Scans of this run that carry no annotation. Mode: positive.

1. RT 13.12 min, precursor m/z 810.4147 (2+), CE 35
1165.595:23 1164.591:37 737.385:28 736.883:71 736.382:100 680.842:23 680.342:58 679.840:76 665.842:26 609.281:85

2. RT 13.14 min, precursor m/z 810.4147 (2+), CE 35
1165.596:23 1164.592:36 737.385:27 736.883:69 736.382:100 680.842:21 680.342:58 679.840:74 665.842:23 609.281:84

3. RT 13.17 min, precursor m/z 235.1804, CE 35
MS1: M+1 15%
235.180:48 86.096:100

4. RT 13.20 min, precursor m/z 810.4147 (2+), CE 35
1165.596:23 1164.592:35 737.385:24 736.883:70 736.382:100 680.342:57 679.840:74 666.344:21 665.842:24 609.281:70

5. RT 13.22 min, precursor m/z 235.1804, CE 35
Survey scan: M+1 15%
235.180:58 86.096:100

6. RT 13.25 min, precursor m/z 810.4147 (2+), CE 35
1165.596:21 1164.591:34 737.385:25 736.883:69 736.382:100 680.342:56 679.840:73 666.344:20 665.842:24 609.281:72

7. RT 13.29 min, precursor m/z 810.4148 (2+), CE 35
1165.596:23 1164.591:37 737.385:26 736.883:71 736.382:100 680.842:21 680.342:57 679.840:77 665.842:25 609.281:71

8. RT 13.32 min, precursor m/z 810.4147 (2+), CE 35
1165.596:22 1164.591:37 737.385:27 736.883:70 736.382:100 680.842:22 680.342:55 679.840:76 665.842:26 609.281:89

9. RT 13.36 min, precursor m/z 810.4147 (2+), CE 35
1165.596:22 1164.591:34 737.385:23 736.883:63 736.382:95 680.842:19 680.341:54 679.840:71 665.842:23 609.281:100

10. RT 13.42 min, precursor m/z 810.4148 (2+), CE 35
1165.595:17 1164.591:27 737.385:19 736.883:57 736.382:80 680.842:16 680.341:44 679.840:58 665.842:19 609.281:100

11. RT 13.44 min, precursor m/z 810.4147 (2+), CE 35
1165.596:22 1164.592:36 737.385:25 736.883:73 736.382:100 680.842:20 680.342:55 679.840:75 665.842:25 609.281:84

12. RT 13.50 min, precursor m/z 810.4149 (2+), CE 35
1165.596:22 1164.592:34 737.385:25 736.883:72 736.382:100 680.342:57 679.840:74 666.344:20 665.843:23 609.281:67

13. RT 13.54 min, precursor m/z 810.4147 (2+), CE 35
1165.596:19 1164.591:29 737.385:22 736.883:60 736.382:85 680.342:48 679.840:61 666.343:17 665.842:20 609.281:100

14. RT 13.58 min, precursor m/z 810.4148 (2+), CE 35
1165.596:23 1164.591:35 737.384:26 736.883:71 736.382:100 680.342:57 679.840:76 666.343:20 665.842:26 609.281:100

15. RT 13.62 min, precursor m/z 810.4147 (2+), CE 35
1165.596:24 1164.592:37 737.385:26 736.883:72 736.382:100 680.342:59 679.840:76 666.344:20 665.842:26 609.281:72

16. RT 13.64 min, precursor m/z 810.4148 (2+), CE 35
1165.596:23 1164.592:36 737.385:26 736.883:70 736.382:100 680.342:59 679.840:75 666.343:21 665.842:26 609.281:72

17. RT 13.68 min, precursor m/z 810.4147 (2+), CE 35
1165.596:20 1164.591:32 737.385:24 736.883:67 736.382:100 680.342:52 679.840:70 666.343:18 665.842:22 609.281:95

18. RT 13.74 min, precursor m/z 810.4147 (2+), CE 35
1165.595:21 1164.591:35 737.385:25 736.883:66 736.382:95 680.842:20 680.341:55 679.840:73 665.842:25 609.281:100

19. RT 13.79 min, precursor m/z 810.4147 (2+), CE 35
1165.595:21 1164.591:34 737.384:25 736.883:71 736.382:100 680.842:20 680.341:56 679.840:71 665.842:23 609.281:85

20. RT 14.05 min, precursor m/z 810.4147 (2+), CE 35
1165.595:22 1164.591:34 737.385:23 736.882:69 736.382:100 680.842:19 680.341:54 679.840:73 665.842:23 609.281:94

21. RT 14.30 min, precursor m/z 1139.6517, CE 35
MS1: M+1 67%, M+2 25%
1123.646:8 1122.643:25 1121.641:38 1083.614:19 1082.613:64 1081.610:100 1053.617:5 1011.576:4 1010.573:6 609.281:13

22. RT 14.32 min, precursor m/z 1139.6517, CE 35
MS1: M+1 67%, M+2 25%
1123.646:12 1122.643:26 1121.641:38 1083.614:27 1082.613:64 1081.610:100 1053.617:4 1011.576:4 1010.573:6 609.281:12

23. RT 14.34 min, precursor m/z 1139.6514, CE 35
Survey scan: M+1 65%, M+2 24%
1123.646:10 1122.643:26 1121.641:38 1083.614:23 1082.613:64 1081.610:100 1053.616:5 1011.576:4 1010.572:6 609.281:10

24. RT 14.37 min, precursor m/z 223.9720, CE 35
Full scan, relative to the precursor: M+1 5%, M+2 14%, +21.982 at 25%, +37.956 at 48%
206.946:19 205.962:100 94.930:6

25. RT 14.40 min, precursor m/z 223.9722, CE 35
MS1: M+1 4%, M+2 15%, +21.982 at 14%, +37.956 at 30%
206.946:20 205.962:100 94.930:5

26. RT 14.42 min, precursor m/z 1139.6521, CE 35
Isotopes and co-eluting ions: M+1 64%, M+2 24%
1123.646:4 1122.643:26 1121.641:38 1083.614:10 1082.613:63 1081.610:100 1053.616:5 1011.576:4 1010.572:6 609.281:12

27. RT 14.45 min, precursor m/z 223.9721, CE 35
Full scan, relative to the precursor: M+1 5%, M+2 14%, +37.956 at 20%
206.946:19 205.962:100 94.930:6

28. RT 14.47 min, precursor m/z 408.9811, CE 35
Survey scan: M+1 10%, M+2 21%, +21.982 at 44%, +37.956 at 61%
261.928:100 235.180:12

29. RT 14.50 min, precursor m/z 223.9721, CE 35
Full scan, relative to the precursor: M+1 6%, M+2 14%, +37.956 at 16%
206.946:20 205.962:100 94.930:6

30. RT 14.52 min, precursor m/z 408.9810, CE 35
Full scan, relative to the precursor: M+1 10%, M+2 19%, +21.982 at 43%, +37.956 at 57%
261.928:100 235.180:11

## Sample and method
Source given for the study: Synechocystis sp. PCC 6803
Acquired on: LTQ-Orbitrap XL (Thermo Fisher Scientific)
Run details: strain: PCC 6803; organism: Synechocystis sp. PCC 6803
Title: Synechocystis sp. metabolite analysis
